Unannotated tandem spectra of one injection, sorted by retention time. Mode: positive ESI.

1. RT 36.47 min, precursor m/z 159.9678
56.944 457
95.085 176
97.968 999
99.138 54
100.929 155
112.070 150
159.971 86

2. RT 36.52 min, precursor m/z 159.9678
56.942 117
97.968 999
98.962 134
100.931 70
104.087 21
119.081 169

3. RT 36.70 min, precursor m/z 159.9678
56.942 387
74.955 101
97.970 999
100.933 321
115.997 96

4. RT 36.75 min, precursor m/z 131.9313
67.940 314
72.950 213
88.016 293
90.904 999
90.979 417
113.960 323

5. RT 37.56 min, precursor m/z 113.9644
72.937 735
85.064 999

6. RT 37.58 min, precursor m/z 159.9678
56.942 884
72.941 118
95.082 127
97.969 999
99.107 125
100.934 342
141.961 22

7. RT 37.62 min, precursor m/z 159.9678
56.939 123
97.968 999
100.929 76
141.957 190

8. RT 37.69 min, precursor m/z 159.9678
56.943 583
85.941 49
94.972 29
96.936 101
97.969 999
100.934 72
115.979 87
141.946 32

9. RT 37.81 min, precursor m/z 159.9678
56.943 125
71.936 122
97.970 999
100.932 103
141.950 40

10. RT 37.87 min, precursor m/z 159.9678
56.943 461
97.969 999
100.928 164

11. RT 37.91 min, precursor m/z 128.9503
55.939 230
70.939 999
96.963 467

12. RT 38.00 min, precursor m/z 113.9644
72.937 999
75.313 64
96.084 104

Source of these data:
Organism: Streptomyces sp.
Mass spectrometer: 6530A Q-TOF LC/MS
Sample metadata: latitude and longitude as deposited: 18.06 N, 89.48 W; strain: KL111A
Data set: Mexican Actinobacterial Isolates
